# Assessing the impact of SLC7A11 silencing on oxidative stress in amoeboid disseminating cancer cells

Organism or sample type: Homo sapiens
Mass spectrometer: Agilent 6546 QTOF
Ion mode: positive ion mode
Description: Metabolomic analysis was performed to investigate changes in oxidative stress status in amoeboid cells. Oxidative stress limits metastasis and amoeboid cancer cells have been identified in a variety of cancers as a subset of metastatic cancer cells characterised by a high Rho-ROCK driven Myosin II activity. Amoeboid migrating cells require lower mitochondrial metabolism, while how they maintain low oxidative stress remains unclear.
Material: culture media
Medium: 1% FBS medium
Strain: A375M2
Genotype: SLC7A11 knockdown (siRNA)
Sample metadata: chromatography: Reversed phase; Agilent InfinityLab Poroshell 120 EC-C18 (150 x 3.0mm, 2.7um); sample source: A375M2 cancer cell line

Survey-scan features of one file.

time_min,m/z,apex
15.71,547.238,5.8e3
15.71,523.173,5.8e3
15.73,381.184,2.4e4
15.73,649.624,5.8e3
15.73,628.337,5.6e3
15.78,387.317,7.3e3
15.78,295.087,6.9e3
15.78,228.266,6.1e3
15.80,387.136,7.5e3
15.83,273.087,3.3e4
15.86,435.230,8.1e3
15.88,611.239,2.2e4
15.91,773.265,8.9e3
15.91,409.173,8.1e3
15.93,467.154,3.2e4
15.96,272.255,1.2e4
15.96,294.237,8.9e3
15.98,158.152,3.3e4
15.98,102.090,8.5e3
16.00,402.317,7.7e3
16.00,389.179,6.1e3
16.01,363.294,7.5e3
16.03,563.370,1.2e4
16.03,296.180,7.5e3
16.05,299.015,7.0e3
16.05,472.298,6.1e3
16.06,273.106,1.9e4
16.06,326.374,1.6e4
16.06,341.385,1.2e4
16.08,247.128,3.0e4
16.08,306.173,9.8e3
16.08,381.184,6.0e3
16.10,649.626,6.7e3
16.11,220.932,5.4e3
16.13,1052.791,5.9e3
16.16,664.194,7.0e3
16.16,140.000,5.8e3
16.18,277.249,2.5e4
16.20,353.199,9.1e3
16.20,538.246,8.0e3
16.25,455.220,1.3e4
16.25,271.185,1.3e4
16.28,789.240,1.1e4
16.28,486.161,7.2e3
16.31,353.226,9.5e3
16.31,555.388,8.2e3
16.33,340.353,7.7e3
16.33,544.332,5.7e3
16.33,409.174,5.6e3
16.35,329.312,7.1e3
16.36,265.101,1.5e4
16.38,555.363,9.8e3
16.38,1052.791,8.8e3
16.40,309.127,2.9e4
16.40,339.151,2.0e4
16.40,277.176,1.8e4
16.40,262.140,8.3e3
16.40,333.134,5.7e3
16.45,253.261,3.6e4
16.48,337.122,2.5e4
16.48,301.253,6.0e3
16.50,555.386,9.9e3
16.56,309.127,2.4e4
16.56,435.209,6.6e3
16.56,590.449,5.6e3
16.58,419.236,1.2e4
16.58,420.240,6.1e3
16.60,342.370,1.2e4
16.60,409.142,5.6e3
16.63,340.354,1.1e4
16.63,489.298,6.8e3
16.65,1053.791,6.2e3
16.66,769.297,2.7e4
16.68,773.267,1.8e4
16.68,447.122,7.1e3
16.68,785.269,5.5e3
16.68,898.313,5.5e3
16.70,288.919,5.6e3
16.71,122.070,6.8e3
16.71,335.215,5.8e3
16.73,299.180,9.0e3
16.75,555.376,1.0e4
16.75,524.366,8.5e3
16.76,340.354,1.4e4
16.76,546.347,8.7e3
16.76,519.251,7.5e3
16.78,104.106,8.7e3
16.78,619.193,8.0e3
16.81,417.140,2.7e4
16.83,419.156,1.9e4
16.83,349.131,8.1e3
16.83,293.067,6.8e3
16.85,355.146,3.7e4
16.85,311.182,3.6e4
16.85,255.120,3.2e4
16.85,209.115,2.1e4
16.85,237.109,2.0e4
16.86,383.179,5.8e3
16.88,342.369,1.4e4
16.88,403.195,1.4e4
16.88,419.170,8.2e3
16.88,290.282,5.9e3
16.90,515.277,1.5e4
16.90,917.595,5.7e3
16.90,1083.778,5.5e3
16.95,369.185,2.2e4
16.95,374.323,2.0e4
16.95,340.354,1.6e4
16.98,519.171,7.2e3
17.00,365.310,2.6e4
17.00,555.365,1.2e4
17.00,277.175,9.0e3
17.00,879.710,7.1e3
17.00,1069.795,6.3e3
17.00,343.328,6.0e3
17.00,537.204,5.8e3
17.00,540.397,5.7e3
17.01,451.160,3.5e4
17.01,393.305,1.6e4
17.01,449.145,1.2e4
17.01,268.261,8.2e3
17.01,456.194,5.5e3
17.03,371.323,1.1e4
17.08,242.282,2.7e4
17.12,258.277,2.8e4
17.12,513.262,5.8e3
17.13,373.159,1.2e4
17.15,319.055,1.7e4
17.17,555.376,1.2e4
17.18,412.317,3.5e4
17.18,315.153,5.9e3
17.20,507.194,1.1e4
17.22,256.297,8.1e3
17.22,782.567,5.7e3
17.25,342.370,1.9e4
17.25,967.579,7.2e3
17.25,415.208,6.0e3
17.25,827.461,5.6e3
17.27,951.590,2.5e4
17.27,475.321,7.5e3
17.27,569.378,5.5e3
17.28,256.261,7.8e3
17.30,905.729,5.7e3
17.32,617.243,2.3e4
17.32,391.326,1.3e4
17.33,340.355,1.9e4
17.33,359.143,6.5e3
17.35,329.133,9.4e3
17.35,341.357,7.6e3
17.37,327.175,6.7e3
17.37,439.225,5.7e3
17.40,395.164,1.8e4
17.42,554.593,8.7e3
17.42,393.148,8.3e3
17.43,181.121,6.6e3
17.43,266.282,6.5e3
17.43,469.143,5.9e3
17.45,339.117,2.4e4
17.45,339.151,7.8e3
17.45,135.079,7.5e3
17.45,107.084,7.4e3
17.45,209.115,6.2e3
17.45,163.073,5.8e3
17.47,453.169,1.8e4
17.47,241.141,1.2e4
17.47,269.135,6.6e3
17.48,415.299,5.6e3
17.52,321.128,2.6e4
17.52,417.140,1.4e4
17.52,305.281,1.1e4
17.53,409.180,2.1e4
17.55,493.243,7.1e3
17.55,963.497,6.7e3
17.57,343.148,1.0e4
17.57,335.216,7.5e3
17.57,194.115,6.0e3
17.58,471.229,7.1e3
17.58,427.169,6.2e3
17.60,919.471,2.9e4
17.62,555.375,1.5e4
17.62,307.073,6.6e3
17.62,449.144,5.8e3
17.63,555.389,1.4e4
17.63,235.131,1.2e4
17.63,273.086,7.8e3
17.63,787.506,5.5e3
17.65,771.514,2.5e4
17.65,913.545,1.0e4
17.65,318.313,7.1e3
17.65,647.386,6.3e3
17.68,371.144,5.6e3
17.73,451.190,1.0e4
17.73,307.222,7.1e3
17.73,249.108,6.8e3
17.75,411.195,2.6e4
17.75,423.195,1.0e4
17.77,539.205,2.1e4
17.77,315.154,1.3e4
17.77,342.370,7.8e3
17.77,555.179,7.4e3
17.78,310.233,1.2e4
17.82,556.366,7.7e3
17.82,682.351,6.6e3
17.83,407.164,1.1e4
17.83,118.085,8.0e3
17.87,943.652,9.4e3
17.95,337.232,8.3e3
17.95,507.216,7.1e3
17.98,963.497,1.9e4
17.98,493.242,1.2e4
18.02,425.284,8.5e3
18.02,124.086,8.3e3
18.02,300.287,6.7e3
18.03,525.226,2.3e4
18.03,381.258,1.4e4
18.03,539.242,1.3e4
18.03,471.230,1.1e4
18.03,935.446,5.4e3
18.05,249.180,6.3e3
18.07,268.297,8.4e3
18.08,520.248,1.1e4
18.10,451.169,1.2e4
18.10,103.954,1.0e4
18.13,495.216,2.7e4
18.15,580.338,8.8e3
18.15,437.235,5.5e3
18.17,303.154,7.8e3
18.18,283.261,2.3e4
18.20,601.249,2.2e4
18.22,337.102,2.5e4
18.22,523.210,6.5e3
18.23,167.069,2.6e4
18.23,853.511,1.6e4
18.23,147.079,1.3e4
18.23,121.027,7.8e3
18.23,729.382,7.7e3
18.23,149.058,6.2e3
18.23,384.092,5.4e3
18.25,430.240,9.0e3
18.25,337.159,8.8e3
18.25,854.530,5.8e3
18.27,323.157,2.1e4
18.27,839.282,1.5e4
18.27,339.175,1.3e4
18.27,391.281,1.0e4
18.27,805.543,7.2e3
18.28,599.233,7.0e3
18.28,445.253,5.8e3
18.30,803.537,2.8e4
18.30,761.587,5.8e3
18.32,407.164,1.3e4
18.32,282.277,1.2e4
18.33,221.116,6.7e3
18.35,312.360,3.4e4
18.35,429.237,2.9e4
18.35,804.541,1.7e4
18.37,424.198,5.5e3
18.37,277.177,5.5e3
18.38,365.190,6.4e3
18.38,389.169,6.3e3
18.38,400.339,6.0e3
18.40,428.370,2.8e4
18.40,929.669,2.5e4
18.40,574.457,6.3e3
18.40,305.206,6.1e3
18.42,423.196,2.1e4
18.42,372.362,1.4e4
18.43,372.345,3.5e4
18.43,944.656,6.4e3
18.43,653.357,6.4e3
18.50,397.158,5.9e3
18.52,609.331,2.5e4
18.53,186.220,1.6e4
18.57,298.344,3.5e4
18.58,555.388,1.8e4
18.58,930.669,8.9e3
18.58,1053.385,5.7e3
18.58,105.953,5.5e3
18.60,353.133,1.2e4
18.60,943.654,1.2e4
18.65,333.312,6.4e3
18.67,416.370,1.1e4
18.67,209.152,1.0e4
18.70,556.368,8.9e3
18.72,549.234,3.7e4
18.75,226.949,9.0e3
18.75,556.394,6.0e3
18.78,381.143,6.9e3
18.82,365.112,1.0e4
18.82,1084.773,6.2e3
18.83,149.022,2.3e4
18.83,323.120,2.2e4
18.83,556.384,7.3e3
18.83,581.253,5.5e3
18.85,301.139,9.1e3
18.85,397.138,5.5e3
18.87,413.190,1.7e4
18.88,547.247,5.7e3
18.90,885.516,3.3e4
18.90,147.079,1.7e4
18.90,369.381,1.1e4
18.90,119.085,5.9e3
18.90,901.507,5.6e3
18.90,408.180,5.6e3
18.90,481.401,5.4e3
18.93,347.180,9.5e3
18.95,498.303,9.0e3
18.95,251.124,6.8e3
18.97,475.320,1.6e4
18.97,457.151,7.2e3
19.02,431.295,3.6e4
19.02,556.452,1.7e4
19.02,311.292,1.5e4
19.03,426.339,7.2e3
19.07,241.176,8.3e3
19.08,299.217,2.1e4
19.08,354.407,6.7e3
19.08,539.314,5.6e3
19.10,255.191,5.6e3
19.12,428.371,7.0e3
19.12,1084.795,6.4e3
19.15,351.175,1.5e4
19.15,556.379,8.6e3
19.17,439.227,1.0e4
19.17,534.443,5.5e3
19.18,582.311,5.9e3
19.20,556.367,8.5e3
19.20,465.243,7.7e3
19.22,289.152,3.2e4
19.23,641.309,1.7e4
19.23,319.222,1.6e4
19.23,497.218,6.1e3
19.23,576.461,5.8e3
19.25,451.226,1.4e4
19.27,431.312,1.1e4
19.27,444.401,6.3e3
19.28,345.164,1.1e4
19.30,241.120,1.5e4
19.30,305.172,7.6e3
19.32,351.133,2.1e4
19.32,213.125,1.2e4
19.32,273.146,1.1e4
19.32,865.535,1.0e4
19.33,243.134,1.4e4
19.37,143.084,8.9e3
19.38,305.171,7.6e3
19.40,199.110,1.1e4
19.40,227.105,7.9e3
19.40,564.333,6.9e3
19.42,419.201,7.3e3
19.43,445.310,6.4e3
19.45,584.483,1.2e4
19.45,415.206,7.2e3
19.45,556.397,6.3e3
19.47,189.126,1.3e4
19.47,1085.777,5.8e3
19.48,249.183,1.3e4
19.48,1052.859,6.6e3
19.50,493.237,1.3e4
19.52,567.273,2.5e4
19.52,352.243,1.9e4
19.55,471.290,5.7e3
19.57,465.242,2.0e4
19.58,235.131,2.0e4
19.58,357.258,7.8e3
19.60,340.391,3.2e4
19.60,161.095,3.1e4
19.60,294.204,3.0e4
19.60,203.105,2.3e4
19.60,315.133,1.9e4
19.60,277.177,1.7e4
19.60,575.330,1.0e4
19.60,179.105,9.4e3
19.60,732.544,6.0e3
19.62,813.562,9.8e3
19.62,435.196,9.6e3
19.62,175.110,7.6e3
19.63,607.239,1.8e4
19.63,806.561,6.2e3
19.68,460.411,7.0e3
19.68,801.491,5.8e3
19.72,539.440,5.4e3
19.73,757.466,7.7e3
19.73,451.227,6.6e3
19.75,479.258,1.6e4
19.75,366.137,6.1e3
19.75,452.515,5.7e3
19.77,437.190,1.0e4
19.77,416.260,9.9e3
19.77,530.419,8.1e3
19.77,458.283,8.0e3
19.78,497.211,1.7e4
19.78,399.235,1.3e4
19.78,713.439,1.1e4
19.80,484.251,3.6e4
19.80,505.180,2.1e4
19.80,395.204,1.8e4
19.80,526.272,1.3e4
19.80,512.282,7.4e3
19.80,467.224,6.3e3
